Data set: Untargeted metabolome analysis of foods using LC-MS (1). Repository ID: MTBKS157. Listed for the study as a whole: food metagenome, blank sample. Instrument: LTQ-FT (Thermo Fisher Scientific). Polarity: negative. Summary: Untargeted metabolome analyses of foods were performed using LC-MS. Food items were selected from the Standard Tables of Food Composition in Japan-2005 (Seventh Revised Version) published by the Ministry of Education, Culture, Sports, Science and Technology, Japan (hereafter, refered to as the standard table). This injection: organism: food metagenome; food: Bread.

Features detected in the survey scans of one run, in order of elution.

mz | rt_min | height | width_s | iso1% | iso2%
1160.839 | 100.93 | 1.4e4 | 17 | 72 | -
497.275 | 100.93 | 1.2e4 | 19 | - | -
487.245 | 100.93 | 1.2e4 | 19 | 25 | 36
791.574 | 100.93 | 8.6e3 | 22 | 53 | -
607.460 | 100.93 | 7.4e3 | 60 | 35 | -
1403.912 | 100.98 | 2.4e4 | 12 | 78 | 30
975.593 | 100.98 | 1.5e4 | 12 | 56 | -
973.614 | 101.01 | 1.4e4 | 17 | 57 | -
613.870 | 101.01 | 8.1e3 | 17 | - | -
594.965 | 101.05 | 3.4e4 | 45 | - | -
425.255 | 101.05 | 2.2e4 | 17 | 30 | -
555.318 | 101.05 | 2.0e4 | 12 | 31 | -
439.250 | 101.05 | 1.4e4 | 14 | 27 | -
530.968 | 101.09 | 3.9e4 | 48 | - | -
853.535 | 101.09 | 1.3e4 | 17 | 41 | -
297.244 | 101.09 | 1.2e4 | 22 | 21 | -
1027.634 | 101.09 | 1.0e4 | 17 | - | -
1040.633 | 101.09 | 1.0e4 | 14 | 52 | -
1256.665 | 101.09 | 1.0e4 | 14 | 64 | -
487.292 | 101.09 | 9.0e3 | 12 | - | -
767.521 | 101.09 | 8.0e3 | 17 | - | -
485.277 | 101.09 | 6.4e3 | 17 | - | -
843.506 | 101.13 | 2.2e4 | 15 | 48 | 26
810.589 | 101.13 | 1.3e4 | 17 | 39 | -
495.347 | 101.13 | 6.5e3 | 69 | - | -
789.247 | 101.13 | 6.5e3 | 17 | - | -
817.536 | 101.17 | 1.1e4 | 17 | 26 | -
1015.587 | 101.17 | 9.7e3 | 19 | 61 | -
315.255 | 101.17 | 8.9e3 | 29 | 22 | -
1005.560 | 101.21 | 1.2e4 | 19 | 49 | -
960.600 | 101.26 | 4.0e4 | 10 | 41 | 20
487.246 | 101.26 | 1.4e4 | 10 | - | -
431.289 | 101.30 | 1.6e4 | 14 | - | -
924.592 | 101.30 | 1.4e4 | 26 | - | -
613.835 | 101.30 | 1.2e4 | 15 | - | -
1161.848 | 101.30 | 1.2e4 | 26 | 32 | -
805.556 | 101.30 | 1.2e4 | 31 | 43 | -
1419.971 | 101.30 | 1.2e4 | 12 | - | -
791.577 | 101.30 | 1.1e4 | 17 | - | -
1237.834 | 101.30 | 7.5e3 | 29 | - | -
975.671 | 101.30 | 6.4e3 | 14 | - | -
171.920 | 101.34 | 2.4e4 | 10 | - | -
967.650 | 101.34 | 1.5e4 | 26 | 67 | -
1135.833 | 101.34 | 9.8e3 | 26 | - | -
824.570 | 101.34 | 8.5e3 | 24 | - | -
1131.866 | 101.34 | 8.4e3 | 26 | 70 | -
851.526 | 101.34 | 7.9e3 | 26 | 60 | -
756.486 | 101.34 | 7.2e3 | 21 | - | -
771.408 | 101.34 | 6.9e3 | 24 | - | -
885.603 | 101.38 | 3.6e4 | 14 | 47 | 13
741.468 | 101.38 | 2.4e4 | 21 | - | -
468.265 | 101.38 | 2.1e4 | 26 | - | -
172.121 | 101.38 | 1.6e4 | 7 | - | -
432.295 | 101.38 | 1.5e4 | 21 | - | -
1311.872 | 101.38 | 1.1e4 | 19 | - | -
614.320 | 101.38 | 7.7e3 | 14 | - | -
561.637 | 101.38 | 6.9e3 | 19 | - | -
859.357 | 101.38 | 6.4e3 | 11 | 188 | -
570.217 | 101.42 | 4.3e4 | 26 | 22 | -
861.560 | 101.42 | 3.7e4 | 16 | 18 | -
731.393 | 101.42 | 3.2e4 | 14 | 43 | -
859.628 | 101.42 | 2.9e4 | 16 | 37 | 35
690.593 | 101.42 | 2.2e4 | 16 | - | -
613.861 | 101.42 | 2.2e4 | 16 | - | -
858.578 | 101.42 | 1.9e4 | 11 | - | -
492.284 | 101.42 | 1.8e4 | 21 | 24 | -
1120.627 | 101.42 | 1.6e4 | 21 | - | -
673.227 | 101.42 | 1.6e4 | 21 | - | -
859.674 | 101.42 | 1.5e4 | 16 | 45 | 21
748.650 | 101.42 | 1.5e4 | 21 | - | -
1127.649 | 101.42 | 1.5e4 | 24 | - | -
255.234 | 101.42 | 1.4e4 | 21 | - | -
859.484 | 101.42 | 1.3e4 | 16 | 61 | -
677.026 | 101.42 | 1.2e4 | 21 | - | -
1122.374 | 101.42 | 1.1e4 | 24 | - | -
854.138 | 101.42 | 1.0e4 | 14 | - | -
859.445 | 101.42 | 9.7e3 | 16 | 80 | -
846.734 | 101.42 | 9.6e3 | 11 | 84 | -
560.762 | 101.42 | 9.6e3 | 24 | - | -
1348.939 | 101.42 | 9.3e3 | 19 | - | -
480.494 | 101.42 | 9.2e3 | 24 | - | -
841.134 | 101.42 | 9.1e3 | 24 | - | -
859.417 | 101.42 | 9.0e3 | 16 | 78 | -
1354.015 | 101.42 | 8.7e3 | 14 | - | -
839.173 | 101.42 | 8.3e3 | 24 | - | -
674.488 | 101.42 | 8.0e3 | 24 | - | -
502.252 | 101.42 | 8.0e3 | 14 | - | -
520.466 | 101.42 | 8.0e3 | 21 | 53 | -
859.399 | 101.42 | 7.7e3 | 11 | 133 | -
915.545 | 101.42 | 7.7e3 | 21 | 49 | -
671.970 | 101.42 | 7.6e3 | 24 | - | -
482.104 | 101.42 | 7.4e3 | 24 | - | -
751.777 | 101.42 | 7.3e3 | 24 | - | -
1343.904 | 101.42 | 7.3e3 | 16 | - | -
520.340 | 101.42 | 7.3e3 | 21 | - | -
859.897 | 101.42 | 7.3e3 | 9 | 61 | -
859.426 | 101.42 | 7.0e3 | 14 | 120 | -
859.782 | 101.42 | 6.9e3 | 14 | - | -
859.391 | 101.42 | 6.8e3 | 14 | 128 | -
859.808 | 101.42 | 6.7e3 | 11 | - | -
859.318 | 101.42 | 6.5e3 | 9 | 80 | -
859.344 | 101.42 | 6.5e3 | 11 | 214 | -
171.921 | 101.45 | 4.2e4 | 11 | - | -
860.532 | 101.45 | 2.9e4 | 16 | 40 | -
429.295 | 101.45 | 2.5e4 | 21 | - | -
562.955 | 101.45 | 2.2e4 | 21 | - | -
843.105 | 101.45 | 2.1e4 | 24 | - | -
517.721 | 101.45 | 2.0e4 | 24 | - | -
475.294 | 101.45 | 1.8e4 | 16 | - | -
614.743 | 101.45 | 1.8e4 | 21 | - | -
430.283 | 101.45 | 1.8e4 | 14 | - | -
750.210 | 101.45 | 1.8e4 | 21 | - | -
959.690 | 101.45 | 1.7e4 | 24 | - | -
563.837 | 101.45 | 1.6e4 | 24 | - | -
325.185 | 101.45 | 1.6e4 | 24 | 23 | -
561.199 | 101.45 | 1.6e4 | 24 | - | -
1134.829 | 101.45 | 1.5e4 | 26 | - | -
967.428 | 101.45 | 1.5e4 | 24 | - | -
560.326 | 101.45 | 1.5e4 | 21 | - | -
612.651 | 101.45 | 1.4e4 | 24 | - | -
613.849 | 101.45 | 1.4e4 | 19 | - | -
747.096 | 101.45 | 1.4e4 | 24 | - | -
860.631 | 101.45 | 1.4e4 | 16 | 34 | -
1124.127 | 101.45 | 1.4e4 | 24 | - | -
675.754 | 101.45 | 1.2e4 | 21 | - | -
857.580 | 101.45 | 1.2e4 | 11 | - | -
520.717 | 101.45 | 1.2e4 | 24 | - | -
872.822 | 101.45 | 1.1e4 | 11 | - | -
865.092 | 101.45 | 1.1e4 | 16 | - | -
866.480 | 101.45 | 1.1e4 | 16 | - | -
846.078 | 101.45 | 1.0e4 | 24 | 78 | -
1125.885 | 101.45 | 9.9e3 | 21 | - | -
860.652 | 101.45 | 9.7e3 | 16 | - | -
286.306 | 101.45 | 9.6e3 | 11 | - | -
483.074 | 101.45 | 9.5e3 | 24 | - | -
847.708 | 101.45 | 9.4e3 | 11 | - | -
615.795 | 101.45 | 9.4e3 | 21 | - | -
920.767 | 101.45 | 8.8e3 | 19 | - | -
430.048 | 101.45 | 8.7e3 | 11 | - | -
552.465 | 101.45 | 8.5e3 | 28 | - | -
481.781 | 101.45 | 8.4e3 | 24 | - | -
852.789 | 101.45 | 8.0e3 | 16 | - | -
931.609 | 101.45 | 8.0e3 | 14 | - | -
1255.847 | 101.45 | 7.9e3 | 16 | - | -
517.969 | 101.45 | 7.6e3 | 21 | - | -
529.214 | 101.45 | 7.6e3 | 24 | - | -
394.622 | 101.45 | 7.5e3 | 19 | - | -
517.348 | 101.45 | 7.5e3 | 24 | - | -
429.303 | 101.45 | 7.5e3 | 19 | - | -
1399.891 | 101.45 | 7.1e3 | 26 | 89 | -
966.131 | 101.45 | 7.0e3 | 24 | - | -
519.714 | 101.45 | 7.0e3 | 24 | 67 | -
1403.834 | 101.45 | 6.8e3 | 21 | 84 | -
507.266 | 101.45 | 6.6e3 | 9 | - | -
859.835 | 101.45 | 6.5e3 | 9 | - | -
911.586 | 101.45 | 6.5e3 | 24 | 75 | -
311.170 | 101.49 | 2.6e4 | 29 | 23 | -
962.256 | 101.49 | 2.2e4 | 24 | - | -
429.275 | 101.49 | 2.2e4 | 11 | 32 | -
964.835 | 101.49 | 2.1e4 | 24 | - | -
897.546 | 101.49 | 1.6e4 | 21 | 37 | -
742.472 | 101.49 | 1.5e4 | 19 | - | -
552.477 | 101.49 | 1.4e4 | 24 | - | -
859.492 | 101.49 | 1.2e4 | 16 | 49 | -
424.983 | 101.49 | 1.1e4 | 14 | - | -
429.300 | 101.49 | 1.1e4 | 19 | - | -
823.568 | 101.49 | 1.0e4 | 26 | - | -
518.840 | 101.49 | 8.1e3 | 21 | - | -
925.594 | 101.49 | 7.0e3 | 31 | - | -
1312.875 | 101.49 | 6.6e3 | 16 | - | -
429.280 | 101.53 | 2.6e4 | 10 | - | -
1160.844 | 101.53 | 1.6e4 | 29 | - | -
690.578 | 101.53 | 1.5e4 | 28 | - | -
755.483 | 101.53 | 1.5e4 | 24 | - | -
1257.864 | 101.53 | 1.4e4 | 19 | 88 | 34
789.228 | 101.53 | 1.2e4 | 26 | - | -
819.536 | 101.53 | 9.7e3 | 26 | - | -
727.452 | 101.53 | 9.6e3 | 16 | - | -
1211.893 | 101.53 | 8.1e3 | 26 | - | -
975.595 | 101.57 | 1.4e4 | 14 | 56 | -
497.275 | 101.57 | 1.0e4 | 33 | - | -
425.241 | 101.57 | 8.1e3 | 58 | - | -
394.616 | 101.57 | 7.1e3 | 29 | - | -
424.970 | 101.57 | 6.6e3 | 28 | - | -
543.320 | 101.57 | 6.5e3 | 17 | - | -
960.600 | 101.61 | 3.3e4 | 12 | 42 | 19
1049.671 | 101.61 | 3.3e4 | 12 | 52 | -
609.476 | 101.61 | 3.2e4 | 14 | 34 | -
1383.890 | 101.61 | 2.5e4 | 10 | 67 | 30
745.552 | 101.61 | 1.8e4 | 19 | 42 | -
431.289 | 101.61 | 1.2e4 | 14 | - | -
487.246 | 101.61 | 9.8e3 | 10 | - | -
822.614 | 101.65 | 3.4e4 | 12 | 44 | -
631.371 | 101.73 | 4.3e4 | 15 | 31 | 7
480.311 | 101.73 | 3.0e4 | 47 | 26 | -
1025.637 | 101.73 | 1.6e4 | 35 | 49 | 29
843.506 | 101.73 | 1.5e4 | 20 | 41 | 24
740.502 | 101.73 | 1.2e4 | 37 | - | -
444.246 | 101.73 | 9.5e3 | 22 | - | -
863.532 | 101.77 | 3.1e4 | 17 | 39 | 24
